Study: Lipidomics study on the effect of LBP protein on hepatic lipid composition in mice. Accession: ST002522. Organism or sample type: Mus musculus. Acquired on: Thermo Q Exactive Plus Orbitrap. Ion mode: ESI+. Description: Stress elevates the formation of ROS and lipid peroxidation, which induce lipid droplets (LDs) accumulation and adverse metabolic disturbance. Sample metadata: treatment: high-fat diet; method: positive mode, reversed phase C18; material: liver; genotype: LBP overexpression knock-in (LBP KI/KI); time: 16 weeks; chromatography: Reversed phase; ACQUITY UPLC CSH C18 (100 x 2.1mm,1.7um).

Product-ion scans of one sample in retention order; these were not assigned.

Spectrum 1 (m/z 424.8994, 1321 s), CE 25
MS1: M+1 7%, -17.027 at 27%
220.9357	100%
288.9231	70%
90.9776	61%
356.8498	39%
374.8602	23%
244.9038	12%
164.9215	11%
411.4394	8%

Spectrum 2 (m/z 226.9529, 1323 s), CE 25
90.9776	100%
158.9649	14%
191.1078	10%
125.0970	9%
189.1128	6%
84.9606	6%
186.0592	5%
209.1187	5%
163.1126	5%
107.0862	5%
121.1019	5%
123.0815	4%
167.0708	4%
113.9645	4%
131.9753	4%
97.1022	4%
81.0707	4%
169.0862	3%
143.9975	3%
135.1176	3%
95.0868	3%
109.0659	3%

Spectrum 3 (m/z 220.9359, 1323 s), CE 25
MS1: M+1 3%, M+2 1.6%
90.9776	100%

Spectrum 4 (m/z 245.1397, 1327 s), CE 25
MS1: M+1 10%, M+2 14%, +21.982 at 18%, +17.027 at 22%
245.1382	100%
189.1130	77%
125.0968	70%
97.1021	30%
227.1285	18%
161.1332	17%
171.1025	17%
83.0864	17%
81.0708	14%
203.1287	14%
113.9650	13%
107.0864	13%
144.8778	11%
133.1019	10%
111.0813	10%
143.1064	9%
93.0713	8%

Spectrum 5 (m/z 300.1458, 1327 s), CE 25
300.1458	100%
234.9618	7%
216.9514	5%
265.2130	3%
265.1801	3%
247.1686	3%
133.0866	3%
95.0868	3%
89.0603	3%
141.0083	2%

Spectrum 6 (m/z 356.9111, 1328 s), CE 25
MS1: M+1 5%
220.9352	100%
90.9777	66%
288.9244	40%
311.2957	20%
220.9578	8%
298.1570	6%
147.8094	6%
95.0872	6%

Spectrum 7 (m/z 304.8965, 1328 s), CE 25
90.9775	100%
236.9088	17%
287.1666	10%
144.8784	9%
110.9257	9%
121.1027	9%
124.8770	8%
96.0245	8%

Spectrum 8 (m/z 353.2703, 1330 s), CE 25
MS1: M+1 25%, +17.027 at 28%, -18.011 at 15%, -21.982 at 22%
353.2673	100%
81.0708	73%
95.0864	46%
90.9775	38%
153.1284	37%
306.9054	33%
279.2315	33%
135.1170	32%
275.2040	29%
121.1025	29%
229.9785	28%
329.8688	25%
323.3002	25%
109.1021	24%
159.1187	24%

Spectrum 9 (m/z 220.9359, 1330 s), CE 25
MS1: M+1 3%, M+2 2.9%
90.9776	100%

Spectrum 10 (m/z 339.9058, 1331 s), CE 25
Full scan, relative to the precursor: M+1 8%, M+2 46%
95.0865	100%
231.2928	87%
170.9588	87%
177.9519	71%
279.2343	68%
321.2819	64%
164.0078	63%
121.1020	58%
308.0738	57%

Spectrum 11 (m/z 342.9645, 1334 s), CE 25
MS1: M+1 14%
163.0766	100%
105.0344	45%
82.9460	37%
262.0326	27%
110.9142	27%
97.1027	26%
135.1160	25%

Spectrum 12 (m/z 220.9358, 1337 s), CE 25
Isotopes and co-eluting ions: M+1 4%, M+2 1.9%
90.9776	100%

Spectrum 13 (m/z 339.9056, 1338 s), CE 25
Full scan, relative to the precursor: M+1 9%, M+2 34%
170.9586	100%
279.2314	69%
95.0863	61%
109.1024	55%
81.0708	51%
221.7671	44%
257.2098	43%
108.8991	43%

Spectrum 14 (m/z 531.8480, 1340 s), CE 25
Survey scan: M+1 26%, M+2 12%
226.8344	100%
301.5599	65%
283.4861	31%
232.6424	30%
98.2563	30%
102.4902	29%
87.6430	28%
87.4975	27%
104.4894	27%

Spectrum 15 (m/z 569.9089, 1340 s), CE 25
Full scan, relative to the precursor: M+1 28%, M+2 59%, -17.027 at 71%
168.0403	100%
126.2143	98%
502.9224	93%
291.6004	86%
98.2634	83%
239.1468	82%
130.4103	75%
130.4549	74%

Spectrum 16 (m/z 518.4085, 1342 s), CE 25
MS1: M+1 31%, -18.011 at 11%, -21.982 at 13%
483.3717	100%
313.2753	77%
227.1285	66%
245.1390	41%
189.1127	36%
125.0966	12%
353.4341	11%
227.8481	10%
110.9260	10%
330.8501	10%
104.0766	9%

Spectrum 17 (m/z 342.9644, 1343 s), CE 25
163.0765	100%
105.0347	41%
82.9459	36%
109.1028	28%
296.9013	26%
81.0710	24%
164.9263	23%
204.9925	21%

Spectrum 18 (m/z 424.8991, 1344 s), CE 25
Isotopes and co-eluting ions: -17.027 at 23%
220.9355	100%
288.9232	79%
90.9776	53%
356.8514	26%
374.8620	24%
244.9023	10%
239.1493	9%
164.9210	9%
399.7851	7%
168.0192	7%
232.8931	6%
104.8872	6%
114.0332	6%

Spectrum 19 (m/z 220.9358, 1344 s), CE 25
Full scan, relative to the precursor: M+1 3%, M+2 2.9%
90.9776	100%

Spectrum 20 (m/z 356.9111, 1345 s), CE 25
220.9357	100%
90.9777	61%
288.9241	40%
311.2948	16%
81.0708	11%
267.0940	6%
244.9045	6%
153.8280	6%
157.9874	5%
103.0843	5%
125.8919	5%
226.9510	5%
95.0868	5%

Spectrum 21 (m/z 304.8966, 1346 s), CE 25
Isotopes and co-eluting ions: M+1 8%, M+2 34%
90.9777	100%
228.9046	17%
110.9152	16%
240.9141	16%
144.8674	13%
106.9515	11%
236.9082	11%
238.0391	10%

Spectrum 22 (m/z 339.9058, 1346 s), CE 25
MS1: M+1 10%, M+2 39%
279.2333	100%
170.9583	79%
95.0862	65%

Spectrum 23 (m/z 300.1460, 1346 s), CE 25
300.1455	100%
234.9624	6%
216.9521	6%
265.1811	4%
265.2151	4%
89.0608	3%
133.0869	2%
141.8801	2%
98.9362	2%

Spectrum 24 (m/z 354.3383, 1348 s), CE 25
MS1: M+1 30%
354.3375	100%
309.2803	42%
182.9030	13%
90.0918	13%
307.9137	9%
168.0221	7%
92.1140	6%
222.9285	5%

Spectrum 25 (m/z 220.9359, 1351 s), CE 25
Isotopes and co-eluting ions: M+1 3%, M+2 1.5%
90.9776	100%
203.1084	2%

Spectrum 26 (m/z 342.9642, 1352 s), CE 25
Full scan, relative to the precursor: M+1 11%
163.0764	100%
82.9459	39%
231.2941	28%
97.1023	26%
182.9036	21%

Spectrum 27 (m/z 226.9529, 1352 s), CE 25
90.9776	100%
158.9651	14%
186.0591	8%
125.0971	8%
191.1079	8%
84.9609	7%
189.1137	5%
121.1022	5%
209.1551	5%
163.1137	5%
100.1130	4%
139.0762	4%
107.0863	4%
102.1281	4%
95.0864	3%
123.0812	3%
169.0877	3%
131.9757	3%
97.1018	3%
181.1232	3%
113.9655	3%
143.9977	3%

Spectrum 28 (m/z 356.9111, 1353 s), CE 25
220.9355	100%
90.9774	59%
288.9227	35%
311.2948	18%
244.9030	7%
109.1016	6%
311.0054	5%
306.8708	5%
224.1119	5%
180.8022	5%
281.0654	5%
226.8932	5%
158.9632	4%

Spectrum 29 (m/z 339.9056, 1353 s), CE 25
279.2327	100%
230.0760	58%
81.0707	56%
95.0862	50%
170.9582	47%
83.0436	45%
125.0494	43%
151.1491	41%

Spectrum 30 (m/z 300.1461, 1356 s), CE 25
300.1459	100%
234.9624	7%
265.1828	5%
216.9523	5%
229.9724	3%
133.0867	3%
89.0605	3%

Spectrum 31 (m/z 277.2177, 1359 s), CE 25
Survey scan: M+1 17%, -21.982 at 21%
277.2166	100%
231.2118	27%
259.2071	21%
133.1020	13%
119.0864	13%
249.2229	12%
241.1964	11%
135.1176	10%
93.0707	9%
147.1172	9%
165.0923	9%
121.1020	9%
95.0864	8%
179.1077	7%
161.1331	7%
81.0709	6%
107.0860	6%
91.0553	6%
248.9419	6%
109.1021	6%
217.1974	5%
147.0814	5%

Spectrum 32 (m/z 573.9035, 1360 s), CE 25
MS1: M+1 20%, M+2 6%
227.2769	100%
228.8819	80%
102.1217	78%
122.0744	73%

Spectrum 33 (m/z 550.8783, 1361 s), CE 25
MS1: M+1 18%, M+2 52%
301.5411	100%
227.3220	99%
90.9774	70%
288.9220	49%
126.2141	48%
131.5766	45%
77.5911	41%
133.2909	41%

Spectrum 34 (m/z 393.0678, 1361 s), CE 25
227.0575	100%
90.9775	72%
168.0316	62%
227.0349	52%
303.1758	48%
301.8601	48%
147.0382	42%
266.9242	39%

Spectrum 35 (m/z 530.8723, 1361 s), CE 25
313.2753	100%
168.0476	100%
262.0234	91%
196.0924	88%
110.9324	80%
80.8708	77%

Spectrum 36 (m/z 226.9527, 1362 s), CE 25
90.9776	100%
158.9648	15%
125.0971	10%
186.0590	7%
191.1074	7%
189.1124	6%
123.0813	5%
184.9700	5%
121.1019	5%
84.9605	5%
100.1128	4%
97.1021	4%
163.1128	4%
107.0865	4%
135.0805	3%
167.0708	3%
109.1019	3%
81.0709	3%
149.0964	3%
209.1534	3%
111.0444	3%
167.1075	3%

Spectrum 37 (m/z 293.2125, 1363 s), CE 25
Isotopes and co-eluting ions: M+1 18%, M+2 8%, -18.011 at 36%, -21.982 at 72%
293.2101	100%
275.2018	90%
257.1918	26%
90.9777	18%
247.2067	17%
229.8946	14%
95.0863	13%
121.1022	12%
123.0815	11%
93.0710	11%
131.0865	10%
107.0865	10%
163.1125	10%
135.1184	9%
275.1697	9%
144.8895	9%
81.0709	8%
79.0552	8%
249.0670	8%
95.0495	8%
238.8875	8%
135.0811	7%

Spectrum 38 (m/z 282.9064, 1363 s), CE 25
265.1817	100%
247.1708	91%
89.0607	79%
81.0708	74%
232.9296	74%
133.0871	64%
95.0865	63%
265.2154	61%
135.1174	52%
83.0866	51%
250.9388	49%
121.1023	42%
247.2442	40%
111.0816	38%
237.1853	37%
224.9357	35%
107.0860	34%
109.1021	34%
265.2560	33%
97.1021	32%
133.1011	30%
111.1180	30%

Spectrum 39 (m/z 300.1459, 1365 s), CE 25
300.1457	100%
234.9626	6%
133.0865	5%
216.9517	5%
265.1814	3%
84.8961	2%
247.1694	2%
242.7636	2%

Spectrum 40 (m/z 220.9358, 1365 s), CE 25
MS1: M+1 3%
90.9776	100%

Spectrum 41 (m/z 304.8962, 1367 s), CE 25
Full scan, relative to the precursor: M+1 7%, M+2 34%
90.9774	100%
106.9513	15%
240.9129	14%
228.9064	11%
236.9080	8%
287.1673	8%
168.0247	7%

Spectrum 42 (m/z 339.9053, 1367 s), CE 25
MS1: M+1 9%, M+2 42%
228.2339	100%
279.2341	69%
152.9481	62%
95.0866	48%
109.1021	44%
251.0826	43%

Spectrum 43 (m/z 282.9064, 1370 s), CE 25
247.1699	100%
265.1813	97%
89.0604	95%
232.9296	81%
95.0864	77%
81.0708	65%
265.2175	57%
83.0864	49%
219.1761	48%
121.1020	47%
109.1019	44%
97.1020	37%
123.1172	36%
107.0867	36%
265.2531	35%
135.1180	35%
250.9393	34%
237.1843	33%
149.1335	30%
163.1117	30%
141.9598	29%
133.0862	29%

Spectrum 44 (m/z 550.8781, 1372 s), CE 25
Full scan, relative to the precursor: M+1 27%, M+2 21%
90.9773	100%
229.9721	91%
174.9503	82%
490.1090	77%
486.1379	72%
346.0986	71%
199.8254	68%

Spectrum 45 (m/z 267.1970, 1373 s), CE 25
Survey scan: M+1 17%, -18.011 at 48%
267.1961	100%
249.1861	80%
95.0863	31%
220.9065	23%
239.2016	20%
221.1910	19%
81.0708	17%
109.1020	16%
133.1019	16%
99.0814	13%
147.1177	13%
231.1756	13%
137.0970	12%
151.1125	12%
203.1804	12%
119.0865	12%
121.1018	11%
97.0656	11%
227.1171	11%
93.0707	11%
113.0965	11%
123.0814	10%

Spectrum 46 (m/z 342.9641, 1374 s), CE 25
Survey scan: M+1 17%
163.0755	100%
105.0340	50%
109.1017	46%
82.9458	46%
307.2289	41%
155.9332	37%

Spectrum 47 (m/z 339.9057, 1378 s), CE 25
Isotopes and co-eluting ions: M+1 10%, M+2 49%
279.2342	100%
109.1020	88%
81.0706	79%
278.3030	74%
81.9128	62%
112.9711	61%
110.8759	58%

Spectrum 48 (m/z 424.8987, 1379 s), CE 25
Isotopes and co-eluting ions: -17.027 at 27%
220.9355	100%
288.9235	49%
90.9778	44%
356.8481	19%
374.8601	17%
239.1505	11%
244.9027	7%
423.0447	7%
164.9204	7%
89.0603	6%
339.1819	5%
86.9641	5%

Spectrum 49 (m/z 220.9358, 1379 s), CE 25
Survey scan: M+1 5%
90.9776	100%

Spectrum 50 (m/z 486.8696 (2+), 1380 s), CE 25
350.8931	100%
288.9237	78%
220.9352	39%
90.9777	31%
418.8807	27%
425.8246	18%
282.9063	17%
440.8456	16%
481.8185	15%
301.5503	13%
350.5955	13%
231.4711	13%
93.5219	13%
176.0292	12%
381.7987	11%
227.7015	11%
192.3359	11%
207.2699	10%

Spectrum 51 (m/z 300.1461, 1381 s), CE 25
300.1457	100%
216.9517	6%
234.9628	5%
229.9107	4%
265.1817	3%
89.0607	3%
265.2151	3%
283.1788	3%
168.0365	3%
110.9268	2%
176.1533	2%
109.1019	2%
91.0812	2%

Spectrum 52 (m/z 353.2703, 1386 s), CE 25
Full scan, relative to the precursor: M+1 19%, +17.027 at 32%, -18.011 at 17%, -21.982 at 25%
353.2746	100%
109.1021	44%
279.2324	40%
90.9778	38%
95.0867	35%
135.1175	33%
261.2243	32%
81.0710	29%
306.9061	26%
322.2190	23%
97.1020	22%
139.8426	21%

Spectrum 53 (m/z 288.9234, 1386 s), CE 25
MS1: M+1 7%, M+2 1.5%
90.9776	100%
220.9356	56%

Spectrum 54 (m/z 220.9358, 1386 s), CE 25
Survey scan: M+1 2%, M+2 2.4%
90.9776	100%

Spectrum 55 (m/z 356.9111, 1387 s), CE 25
220.9353	100%
90.9776	66%
288.9231	38%
229.0562	12%
311.2944	11%
226.8930	7%
244.9017	7%
175.9458	7%
109.1014	6%
168.0122	5%

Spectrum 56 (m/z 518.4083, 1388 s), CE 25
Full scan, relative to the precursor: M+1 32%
483.3692	100%
313.2738	57%
227.1289	54%
245.1393	45%
189.1123	21%
110.9286	11%
90.9777	8%
78.9173	8%

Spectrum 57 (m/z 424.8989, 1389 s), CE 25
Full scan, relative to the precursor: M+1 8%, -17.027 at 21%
220.9355	100%
288.9229	60%
90.9776	58%
356.8506	26%
374.8617	14%
133.0861	11%
239.1513	7%
131.0363	7%
164.9214	7%

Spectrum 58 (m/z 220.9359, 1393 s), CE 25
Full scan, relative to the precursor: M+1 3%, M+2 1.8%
90.9775	100%
203.1432	2%
175.1127	2%
93.0706	2%

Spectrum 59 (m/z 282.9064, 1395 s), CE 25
247.1703	100%
265.1811	98%
95.0863	89%
81.0707	89%
135.1175	89%
265.2173	85%
97.1021	78%
109.1019	74%
89.0606	68%
232.9284	64%
247.2428	58%
107.0864	54%
133.0860	51%
250.9395	48%
149.1329	41%
83.0863	41%
121.1020	39%
265.2529	37%
149.0964	37%
173.9931	34%
200.2029	34%
135.0818	33%

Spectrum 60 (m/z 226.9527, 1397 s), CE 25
90.9776	100%
158.9647	16%
125.0962	9%
186.0577	9%
191.1071	7%
189.1127	7%
84.9606	7%
135.1178	3%
123.0810	3%
167.0704	3%
184.9696	3%
143.9971	3%
163.1127	3%
109.1021	3%
121.1016	3%
169.0866	3%
191.1815	3%
107.0867	3%
81.0706	3%
181.0860	3%
93.0711	3%
97.0659	3%
